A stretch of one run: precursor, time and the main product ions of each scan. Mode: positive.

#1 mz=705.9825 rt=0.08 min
Top, 60-100%: m/z 644.0095
High, 25-60%: m/z 602.0201, 705.9830
Mid, 5-25%: m/z 603.0165, 619.9623, 622.0236, 645.0301, 685.9676

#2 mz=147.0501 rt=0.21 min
Top, 60-100%: m/z 84.9600
Mid, 5-25%: m/z 68.9827, 84.0796, 86.9929, 88.9536, 102.9697, 105.0032
Low, 0-5%: m/z 70.9779, 85.9598, 86.9577, 87.9930, 88.9897, 96.9893, 99.0277, 107.0003, 117.0375, 120.9800, 123.0134, 136.0542

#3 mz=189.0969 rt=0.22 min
Top, 60-100%: m/z 84.9598
High, 25-60%: m/z 86.9928
Mid, 5-25%: m/z 68.9821, 102.9693, 105.0034
Low, 0-5%: m/z 69.9835, 70.9801, 83.0346, 84.0811, 85.9614, 86.9564, 87.9941, 88.9529, 88.9901, 96.9883, 99.0290, 101.0246, 106.0039, 107.0015, 117.0404, 119.0375, 123.0143, 127.0262, 129.0381, 135.0492, 145.0348, 147.0500, 165.0611

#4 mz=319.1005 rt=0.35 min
Top, 60-100%: m/z 319.1013
Mid, 5-25%: m/z 128.0704, 136.0752, 158.9950, 170.9913, 175.1183, 196.9859, 197.0108, 198.9632, 301.0882
Low, 0-5%: m/z 155.0071, 170.0916, 238.1173

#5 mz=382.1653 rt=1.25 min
Top, 60-100%: m/z 184.0278, 202.0392
High, 25-60%: m/z 220.0498
Mid, 5-25%: m/z 84.9593, 138.0240, 156.0351, 174.0438, 185.0334, 203.0420, 283.0975
Low, 0-5%: m/z 192.0539, 255.1076, 284.0950

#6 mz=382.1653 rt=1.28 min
Top, 60-100%: m/z 184.0288, 202.0389
Mid, 5-25%: m/z 84.9601, 138.0214, 156.0326, 174.0430, 220.0488, 283.0975
Low, 0-5%: m/z 185.0335, 186.0256, 188.9152, 192.0534, 203.0376, 204.0435, 221.0550, 222.0505, 301.1062

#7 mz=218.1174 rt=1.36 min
Top, 60-100%: m/z 122.0574
Mid, 5-25%: m/z 84.9607, 100.0763, 128.9412, 137.0606, 138.0248, 146.0661, 156.0116, 156.0344, 172.0058, 190.0196

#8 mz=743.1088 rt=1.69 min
Top, 60-100%: m/z 622.0289
High, 25-60%: m/z 644.0099
Mid, 5-25%: m/z 105.0691, 122.0964, 623.0347, 645.0201
Low, 0-5%: m/z 122.0586

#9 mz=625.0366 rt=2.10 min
Top, 60-100%: m/z 622.0293
Mid, 5-25%: m/z 540.0067, 623.0320
Low, 0-5%: m/z 331.9549, 393.9712, 413.9792, 415.9726, 455.9879, 475.9935, 477.9900, 541.0073, 558.0168

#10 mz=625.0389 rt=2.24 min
Top, 60-100%: m/z 622.0288
Mid, 5-25%: m/z 477.9908, 540.0061, 623.0314
Low, 0-5%: m/z 331.9543, 351.9617, 393.9710, 413.9772, 415.9716, 455.9882, 475.9937, 541.0074, 558.0170

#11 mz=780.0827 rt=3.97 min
Top, 60-100%: m/z 215.1395
Mid, 5-25%: m/z 86.0978, 101.0716, 120.0795, 136.0757, 147.0775, 169.0958, 169.1350, 173.0912, 173.1296, 183.1115, 186.0892, 189.0892, 201.1201, 209.0933, 216.1429, 230.1130, 242.1498, 282.1812, 299.1374, 311.1716, 312.1808, 325.1826, 329.1855, 398.2072, 410.2404, 411.2430, 412.2211, 429.2479, 430.2383, 511.2890, 535.2835
Low, 0-5%: m/z 141.1019, 155.0861, 244.0952, 542.3234

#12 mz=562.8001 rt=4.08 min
Top, 60-100%: m/z 215.1394
Mid, 5-25%: m/z 70.0665, 86.0970, 171.0747, 172.0736, 173.1280, 186.1226, 201.1246, 214.1193, 216.1419, 229.1563, 241.0933, 259.1041, 343.1308, 370.1377, 371.1165
Low, 0-5%: m/z 72.0835, 104.0530, 115.0877, 127.0465, 129.1012, 144.0776, 183.1472, 187.1446, 207.1078, 217.0819, 219.0805, 223.0749, 226.1179, 235.1155, 269.1257, 279.1349, 325.1127, 373.2370, 469.2147, 470.2001

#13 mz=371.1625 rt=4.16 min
Top, 60-100%: m/z 371.1606
Mid, 5-25%: m/z 135.1191, 144.1027, 147.1190, 241.0979, 301.1227, 353.1490
Low, 0-5%: m/z 109.1012, 149.1324, 171.1381, 193.0924, 242.0962, 297.0838, 355.9536

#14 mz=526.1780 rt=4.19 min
Top, 60-100%: m/z 485.1523, 503.1620
High, 25-60%: m/z 504.1658
Mid, 5-25%: m/z 369.1683, 387.1869, 405.1949, 423.2071, 486.1540, 487.1468, 505.1650, 521.1741
Low, 0-5%: m/z 70.0652, 86.0946, 120.0810, 133.1011, 147.1139, 185.1347, 196.9406, 213.0968, 214.9532, 232.9572, 269.1946, 349.2197, 351.1679, 361.1579, 370.1783, 388.1889, 389.1726, 406.1948, 424.1965, 425.1391, 443.1396, 456.1415, 467.1394, 473.1490, 506.1595

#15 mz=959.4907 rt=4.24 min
Top, 60-100%: m/z 430.2302
Mid, 5-25%: m/z 216.0983, 228.1339, 229.1191, 246.1444, 262.1179, 295.1398, 313.1510, 333.1772, 375.2027, 412.2197, 413.2076, 431.2308, 543.3130, 758.4042
Low, 0-5%: m/z 86.0971, 157.0974, 185.0911, 202.1157, 234.1237, 267.1466, 296.1397, 314.1457, 315.1619, 316.1495, 329.1825, 343.1615, 426.2369, 432.2311, 446.2440, 544.3228, 601.2623, 672.3049, 718.3615, 759.4091, 871.4843

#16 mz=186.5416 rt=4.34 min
Top, 60-100%: m/z 174.0258
High, 25-60%: m/z 147.0096, 156.0154, 165.0205
Mid, 5-25%: m/z 84.9585, 118.0410, 119.0466, 137.0206, 138.0051, 152.0629, 153.0712, 169.0647, 175.0308, 181.0645, 182.0704, 183.0323
Low, 0-5%: m/z 94.0401, 128.0618, 133.0121, 146.0350, 149.0206, 160.9941, 165.0708, 170.0645, 179.0029

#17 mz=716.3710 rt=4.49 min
Top, 60-100%: m/z 187.1074
Mid, 5-25%: m/z 86.0942, 120.0792, 173.0889, 188.1120, 201.0857, 215.1436, 229.1161, 314.1694, 573.2521
Low, 0-5%: m/z 70.0637, 201.1222, 217.0839, 244.0914, 300.1910, 311.2028, 316.1749, 318.1078, 343.1631, 344.1428, 360.2253, 373.1333, 401.2039, 442.2180, 458.2317, 460.1730, 536.2646, 555.2358, 702.2906, 706.3088

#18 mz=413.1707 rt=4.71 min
Top, 60-100%: m/z 413.1699
Mid, 5-25%: m/z 107.0857, 227.0831, 255.0732, 283.0709, 317.1524, 339.1371
Low, 0-5%: m/z 219.0709, 411.2096

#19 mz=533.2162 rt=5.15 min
Top, 60-100%: m/z 142.9382
High, 25-60%: m/z 413.2650
Mid, 5-25%: m/z 417.2377, 429.2294, 447.2461, 448.2481, 463.2364, 465.2535, 481.2454, 483.2629, 530.3090, 531.1924, 531.3618, 533.2188
Low, 0-5%: m/z 144.9329, 161.1336, 309.1453, 411.2017, 413.2004, 415.2160

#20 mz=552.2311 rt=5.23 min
Top, 60-100%: m/z 395.2260, 413.2365, 493.1942
High, 25-60%: m/z 414.2392, 431.2466, 494.1966, 511.2027
Mid, 5-25%: m/z 147.1129, 393.2091, 396.2287, 411.2213, 432.2509, 495.1979, 509.1827, 512.2073, 513.2072, 549.3395
Low, 0-5%: m/z 109.1016, 136.9207, 161.1307, 175.0284, 201.1624, 229.1939, 243.2076, 337.2527, 355.2644, 357.2783, 399.1187, 412.2267, 415.2455, 417.1323, 429.2270, 491.1822, 505.2891, 527.1945, 529.2047

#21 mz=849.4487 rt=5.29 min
Top, 60-100%: m/z 357.2790
Mid, 5-25%: m/z 145.0497, 163.0597, 243.2122, 295.1006, 339.2710, 355.2632, 358.2820, 375.2854, 395.2592
Low, 0-5%: m/z 161.1344, 164.0618, 169.1021, 233.1636, 241.0671, 259.0782, 325.1180, 340.2694, 359.2901

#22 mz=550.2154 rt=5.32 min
Top, 60-100%: m/z 447.2406, 527.1976
High, 25-60%: m/z 411.2182, 429.2304, 509.1887, 528.2021, 545.2083
Mid, 5-25%: m/z 393.2181, 412.2271, 413.2302, 430.2351, 448.2447, 510.1912, 529.1940, 546.2186, 547.3280
Low, 0-5%: m/z 135.1161, 184.0722, 395.2249, 431.2422, 449.2465, 450.2538, 463.2325, 465.2543, 511.1867, 529.3132, 530.1979, 530.3206, 548.2731, 548.3284, 548.3608

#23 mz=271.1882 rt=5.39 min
Top, 60-100%: m/z 271.1885
Mid, 5-25%: m/z 81.0681, 84.9608, 139.0740, 179.0346, 195.1345

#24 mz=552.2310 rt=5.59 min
Top, 60-100%: m/z 395.2256, 413.2371, 493.1934, 511.2036, 529.2142
High, 25-60%: m/z 431.2483, 494.1968, 512.2061
Mid, 5-25%: m/z 396.2283, 414.2400, 415.2458, 432.2521, 449.2586, 495.1958, 513.2036, 530.2194, 531.2158, 547.2275
Low, 0-5%: m/z 107.0869, 133.1017, 149.1341, 163.1471, 201.1636, 215.1787, 233.0860, 251.0927, 283.1238, 331.0535, 331.1582, 349.0660, 357.2838, 358.2823, 397.2263, 429.1260, 515.2022, 548.2278

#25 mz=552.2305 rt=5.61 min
Top, 60-100%: m/z 395.2275, 413.2373, 493.1941, 511.2039, 529.2156
High, 25-60%: m/z 431.2463, 494.1969, 512.2070
Mid, 5-25%: m/z 357.2784, 396.2305, 414.2410, 432.2519, 449.2559, 495.1989, 513.2087, 530.2180, 531.2172, 547.2232
Low, 0-5%: m/z 107.0873, 135.1174, 147.1172, 161.1337, 163.1477, 180.1008, 201.1660, 319.1606, 331.0574, 397.2265, 399.1164, 411.2220, 415.2392, 417.1267, 450.2674, 475.1871, 514.2095, 548.2272

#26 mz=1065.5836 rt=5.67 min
Top, 60-100%: m/z 303.1700
High, 25-60%: m/z 593.3292
Mid, 5-25%: m/z 180.1026, 304.1350, 304.1751, 305.1794, 468.2482, 594.3369, 615.3090, 631.2878

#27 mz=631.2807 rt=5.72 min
Top, 60-100%: m/z 329.1169, 347.1283, 365.1395, 631.2795
High, 25-60%: m/z 452.1854, 508.2113
Mid, 5-25%: m/z 180.1045, 330.1191, 341.1153, 348.1341, 359.1313, 366.1412, 377.1411, 400.1292, 401.1384, 462.2112, 506.1945, 507.2004, 509.2097, 587.2924
Low, 0-5%: m/z 124.0758, 218.0476, 222.0461, 236.0580, 303.1680, 342.1295, 367.1450, 378.1382, 383.1270, 524.2004, 610.3292, 629.4014

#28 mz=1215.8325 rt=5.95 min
Top, 60-100%: m/z 823.5394
High, 25-60%: m/z 824.5435
Mid, 5-25%: m/z 825.5461
Low, 0-5%: m/z 805.5282, 806.5312, 821.5249, 826.5492, 827.5380, 1215.8335

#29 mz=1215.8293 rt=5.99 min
Top, 60-100%: m/z 819.5073, 820.5121, 821.5211
High, 25-60%: m/z 435.2487, 822.5256, 825.5258
Mid, 5-25%: m/z 436.2526, 823.5259, 824.5182, 826.5266, 827.5325
Low, 0-5%: m/z 413.2632, 429.2372, 437.2574, 447.2430, 465.2549, 624.3707, 632.3592, 805.5168, 820.3855, 828.5234, 837.5209, 838.5201, 839.5297, 1211.8068, 1212.7787

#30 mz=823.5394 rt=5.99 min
Top, 60-100%: m/z 435.2487, 821.5229
High, 25-60%: m/z 429.2400, 430.2426, 465.2544, 624.3707, 624.8714, 625.3730, 805.5182, 820.5107, 823.5355
Mid, 5-25%: m/z 309.2561, 355.2685, 373.2723, 391.2872, 413.2639, 417.2363, 431.2442, 432.2385, 436.2517, 447.2438, 449.2590, 467.2614, 605.3931, 616.3571, 625.8738, 626.3730, 632.3578, 632.8557, 787.5088, 806.5298, 819.5029, 821.4390
Low, 0-5%: m/z 374.2752, 437.2669, 771.5065

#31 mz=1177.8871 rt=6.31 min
Top, 60-100%: m/z 357.2796
High, 25-60%: m/z 358.2827, 375.2897, 785.5926
Mid, 5-25%: m/z 339.2687, 359.2857, 376.2929, 767.5825, 786.5959
Low, 0-5%: m/z 195.1383, 215.1796, 229.1956, 243.2109, 321.2579, 340.2721, 357.8163, 358.0372, 377.2960, 393.3000, 394.3033, 768.5856, 787.5995

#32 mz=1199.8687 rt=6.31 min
Top, 60-100%: m/z 415.2829
High, 25-60%: m/z 416.2863
Mid, 5-25%: m/z 433.2933, 807.5750, 808.5780
Low, 0-5%: m/z 357.2802, 417.2896, 434.2967, 608.4199, 608.9217, 809.5826

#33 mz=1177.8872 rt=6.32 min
Top, 60-100%: m/z 357.2797
High, 25-60%: m/z 358.2829, 375.2899
Mid, 5-25%: m/z 339.2690, 359.2862, 376.2934, 767.5826, 785.5933, 786.5968
Low, 0-5%: m/z 189.1639, 195.1383, 215.1797, 221.1540, 229.1954, 243.2112, 321.2583, 340.2724, 357.8167, 358.0374, 377.2960, 393.3004, 768.5864, 787.6006

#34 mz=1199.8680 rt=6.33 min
Top, 60-100%: m/z 415.2829
High, 25-60%: m/z 416.2862
Mid, 5-25%: m/z 433.2933, 807.5746, 808.5788
Low, 0-5%: m/z 357.2798, 413.2670, 414.2701, 417.2890, 434.2961, 608.4201, 608.9214, 809.5822

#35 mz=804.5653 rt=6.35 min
Top, 60-100%: m/z 413.2673, 415.2826
High, 25-60%: m/z 357.2798
Mid, 5-25%: m/z 358.2833, 414.2705, 416.2859, 433.2934
Low, 0-5%: m/z 339.2692, 355.2648, 359.2864, 373.2752, 375.2880, 402.2612, 408.3122, 411.2657, 411.7662, 412.2737, 417.2899, 429.2336, 431.2473, 434.2974, 447.2448, 449.2574, 607.4130, 608.4202, 608.9217, 609.4244

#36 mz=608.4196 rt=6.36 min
Top, 60-100%: m/z 357.2800
High, 25-60%: m/z 431.2470, 447.2421, 449.2584
Mid, 5-25%: m/z 339.2683, 358.2834, 411.2632, 413.2374, 429.2326, 430.2386, 432.2529, 448.2460, 450.2619, 467.2711
Low, 0-5%: m/z 161.1325, 163.1476, 175.1491, 195.1376, 201.1643, 215.1792, 221.1544, 235.1695, 247.1694, 261.1860, 275.2023, 355.2642, 359.2868, 401.2551, 402.2594, 402.7632, 410.2603, 410.7569, 411.7664, 412.2718, 465.2520, 468.2746

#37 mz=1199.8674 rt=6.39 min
Top, 60-100%: m/z 415.2830
High, 25-60%: m/z 416.2844
Mid, 5-25%: m/z 413.2643, 433.2964, 807.5758, 808.5713
Low, 0-5%: m/z 414.2609, 417.2857, 434.2908, 809.5842

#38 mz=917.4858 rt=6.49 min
Top, 60-100%: m/z 917.4877

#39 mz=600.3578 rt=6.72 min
Top, 60-100%: m/z 577.3414
High, 25-60%: m/z 559.3327, 578.3455, 595.3512
Mid, 5-25%: m/z 560.3347, 579.3461, 596.3550
Low, 0-5%: m/z 109.1003, 127.0377, 175.1515, 531.3410, 561.3267, 561.3713, 580.3480, 581.3343, 597.3566, 598.3552, 600.3639

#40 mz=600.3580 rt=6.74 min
Top, 60-100%: m/z 577.3418
High, 25-60%: m/z 559.3322, 578.3445, 595.3519
Mid, 5-25%: m/z 560.3333, 579.3441, 596.3583
Low, 0-5%: m/z 498.3669, 523.3138, 541.3196, 561.3324, 577.2394, 580.3602, 596.3119, 597.3677, 600.3630

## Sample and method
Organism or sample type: Acinonyx jubatus
Acquired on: maXis
This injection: treatment: original diet (Special Beef); health: unhealthy; method: C18 positive ESI maXis; material: feces
Data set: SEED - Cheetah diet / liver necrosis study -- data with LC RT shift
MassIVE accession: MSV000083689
